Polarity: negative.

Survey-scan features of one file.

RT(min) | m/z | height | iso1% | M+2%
2.53 | 229.022 | 6.1e0 | - | -
2.55 | 125.026 | 2.1e1 | - | -
2.55 | 162.895 | 9.3e0 | - | -
2.55 | 134.994 | 8.1e0 | - | -
2.55 | 159.897 | 6.1e0 | - | -
2.55 | 147.049 | 4.6e1 | - | -
2.56 | 220.016 | 6.1e0 | - | -
2.57 | 565.067 | 1.6e1 | - | -
2.57 | 103.058 | 1.5e1 | - | -
2.57 | 620.001 | 9.7e0 | - | -
2.57 | 101.945 | 5.1e0 | - | -
2.58 | 480.054 | 7.2e1 | - | -
2.58 | 504.955 | 3.9e1 | - | -
2.58 | 122.028 | 2.9e1 | - | -
2.58 | 271.011 | 1.8e1 | - | -
2.59 | 410.035 | 3.0e1 | - | -
2.59 | 482.042 | 9.8e0 | - | -
2.59 | 458.954 | 9.8e0 | - | -
2.60 | 461.034 | 4.6e1 | - | -
2.60 | 493.027 | 4.5e1 | - | -
2.60 | 495.034 | 2.9e1 | - | -
2.60 | 160.895 | 6.1e0 | - | -
2.60 | 161.048 | 1.3e1 | - | -
2.61 | 178.986 | 7.1e0 | - | -
2.61 | 344.036 | 6.1e0 | - | -
2.62 | 305.980 | 1.0e1 | - | -
2.62 | 1269.425 | 6.1e0 | - | -
2.63 | 102.952 | 1.7e1 | - | -
2.64 | 156.073 | 3.3e1 | - | -
2.64 | 162.898 | 9.1e0 | - | -
2.64 | 482.029 | 6.1e0 | - | -
2.64 | 115.922 | 5.1e0 | - | -
2.65 | 114.059 | 3.7e1 | - | -
2.65 | 156.069 | 2.5e1 | - | -
2.65 | 434.083 | 6.1e0 | - | -
2.66 | 620.018 | 8.1e0 | - | -
2.68 | 357.087 | 1.1e1 | - | -
2.69 | 175.068 | 9.0e0 | - | -
2.69 | 162.982 | 7.1e0 | - | -
2.70 | 657.224 | 1.7e1 | - | -
2.71 | 421.141 | 4.5e1 | - | -
2.71 | 436.042 | 3.3e1 | - | -
2.71 | 931.277 | 6.1e0 | - | -
2.71 | 146.082 | 1.4e1 | - | -
2.72 | 406.029 | 2.9e1 | - | -
2.72 | 514.207 | 1.6e1 | - | -
2.72 | 159.892 | 1.1e1 | - | -
2.75 | 338.098 | 2.6e1 | - | -
2.75 | 161.050 | 6.4e0 | - | -
2.76 | 164.902 | 6.7e0 | - | -
2.77 | 279.963 | 3.4e1 | - | -
2.77 | 477.031 | 1.6e1 | - | -
2.77 | 162.986 | 8.1e0 | - | -
2.77 | 768.169 | 2.5e1 | - | -
2.78 | 102.951 | 1.8e1 | - | -
2.79 | 722.213 | 1.9e1 | - | -
2.79 | 190.931 | 7.1e0 | - | -
2.79 | 118.996 | 6.7e0 | - | -
2.81 | 162.896 | 1.1e1 | - | -
2.82 | 159.900 | 6.1e0 | - | -
2.84 | 383.948 | 3.0e1 | - | -
2.84 | 116.931 | 2.4e1 | - | -
2.84 | 402.013 | 2.0e1 | - | -
2.85 | 173.875 | 8.0e0 | - | -
2.86 | 354.093 | 1.4e1 | - | -
2.86 | 103.921 | 1.0e1 | - | -
2.88 | 161.052 | 9.1e0 | - | -
2.88 | 521.047 | 7.1e0 | - | -
2.88 | 152.906 | 1.7e1 | - | -
2.90 | 156.895 | 6.1e0 | - | -
2.91 | 223.066 | 4.5e1 | - | -
2.91 | 547.170 | 3.1e1 | - | -
2.91 | 611.156 | 2.0e1 | - | -
2.91 | 183.016 | 1.9e1 | - | -
2.91 | 218.869 | 7.1e0 | - | -
2.92 | 600.087 | 4.2e1 | - | -
2.93 | 210.953 | 5.1e0 | - | -
2.94 | 549.184 | 1.2e1 | - | -
2.95 | 432.099 | 5.8e1 | - | -
2.95 | 1014.264 | 1.6e1 | - | -
2.96 | 568.083 | 5.6e1 | - | -
2.96 | 103.925 | 1.3e1 | - | -
2.96 | 134.989 | 7.1e0 | - | -
2.97 | 183.023 | 1.7e1 | - | -
2.99 | 473.170 | 1.2e1 | - | -
2.99 | 229.019 | 8.1e0 | - | -
3.01 | 1153.417 | 3.9e1 | 55 | -
3.04 | 405.148 | 2.4e1 | - | -
3.04 | 600.064 | 1.0e1 | - | -
3.05 | 385.114 | 1.9e1 | - | -
3.06 | 160.899 | 8.1e0 | - | -
3.07 | 102.953 | 1.8e1 | - | -
3.07 | 134.990 | 1.1e1 | - | -
3.07 | 145.939 | 8.2e0 | - | -
3.09 | 183.022 | 1.5e1 | - | -
3.10 | 152.904 | 2.6e1 | - | -
3.11 | 514.976 | 4.3e1 | - | -
3.12 | 846.092 | 5.6e1 | - | -
3.12 | 195.039 | 4.6e1 | - | -
3.12 | 320.961 | 3.8e1 | - | -
